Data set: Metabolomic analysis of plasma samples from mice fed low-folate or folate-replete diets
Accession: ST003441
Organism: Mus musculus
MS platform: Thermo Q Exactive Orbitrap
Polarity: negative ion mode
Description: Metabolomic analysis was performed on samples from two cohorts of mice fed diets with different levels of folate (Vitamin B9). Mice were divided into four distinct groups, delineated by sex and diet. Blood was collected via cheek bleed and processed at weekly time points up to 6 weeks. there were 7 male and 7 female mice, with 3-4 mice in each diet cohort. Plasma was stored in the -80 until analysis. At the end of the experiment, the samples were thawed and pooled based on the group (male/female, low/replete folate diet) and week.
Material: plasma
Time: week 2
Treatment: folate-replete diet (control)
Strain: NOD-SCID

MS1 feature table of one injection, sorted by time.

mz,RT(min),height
176.039,3.32,3.3e5
188.072,3.32,1.2e5
229.039,3.34,6.7e4
204.982,3.36,1.8e5
99.009,3.36,1.8e5
113.036,3.36,4.9e4
187.117,3.36,4.1e4
152.987,3.36,3.5e4
227.104,3.38,1.3e5
188.057,3.38,7.0e4
144.067,3.40,1.7e5
188.003,3.40,7.9e4
214.120,3.40,6.8e4
461.161,3.40,3.4e4
376.017,3.42,2.8e5
174.056,3.42,1.2e5
233.013,3.44,5.2e4
130.066,3.44,5.2e4
126.056,3.46,5.8e4
413.140,3.46,5.3e4
158.062,3.46,4.6e4
376.935,3.46,3.7e4
298.957,3.46,3.6e4
96.960,3.48,7.4e4
367.162,3.48,3.6e4
153.067,3.48,3.4e4
224.033,3.50,6.5e4
218.997,3.50,5.1e4
158.119,3.50,4.8e4
277.120,3.50,4.2e4
231.078,3.52,1.3e5
125.025,3.52,1.0e5
145.051,3.52,7.6e4
311.170,3.54,3.5e4
401.158,3.56,1.6e5
284.089,3.56,1.1e5
261.088,3.56,9.4e4
210.089,3.56,4.5e4
139.077,3.58,2.3e5
343.163,3.58,1.1e5
237.092,3.58,8.1e4
176.987,3.58,5.9e4
430.127,3.58,5.3e4
291.092,3.58,4.1e4
152.047,3.60,5.2e4
139.007,3.62,3.5e5
180.034,3.62,2.9e5
255.089,3.62,1.1e5
282.984,3.62,4.2e4
111.020,3.64,4.7e5
227.068,3.64,7.0e4
193.062,3.64,6.9e4
387.070,3.64,6.6e4
186.056,3.64,5.1e4
202.109,3.66,1.8e5
319.133,3.66,7.0e4
400.210,3.66,4.9e4
220.977,3.68,3.4e4
169.018,3.72,3.7e5
147.067,3.72,1.3e5
264.001,3.72,1.0e5
234.935,3.72,4.4e4
227.141,3.72,3.5e4
85.030,3.74,1.8e5
93.046,3.74,1.1e5
219.172,3.74,3.5e4
203.998,3.76,1.5e5
173.046,3.76,7.6e4
243.135,3.76,4.9e4
161.082,3.76,3.8e4
132.930,3.78,3.5e4
177.023,3.80,1.8e5
203.003,3.80,1.6e5
138.056,3.80,5.8e4
229.120,3.82,1.1e5
233.013,3.82,4.2e4
283.083,3.84,1.0e5
133.992,3.84,8.5e4
191.083,3.84,4.1e4
307.132,3.84,3.6e4
174.955,3.86,4.3e4
411.091,3.86,3.7e4
243.124,3.88,3.6e4
232.925,3.90,8.8e4
429.081,3.90,8.3e4
90.954,3.90,4.2e4
202.019,3.92,1.3e5
241.977,3.92,3.9e4
177.093,3.94,4.0e4
167.054,3.94,3.6e4
132.045,3.97,1.8e5
251.079,3.97,1.3e5
225.008,3.97,4.4e4
212.082,3.99,1.4e5
212.011,4.01,2.0e5
212.088,4.01,9.6e4
221.183,4.01,4.5e4
212.026,4.01,4.2e4
125.900,4.03,1.6e5
211.924,4.03,1.3e5
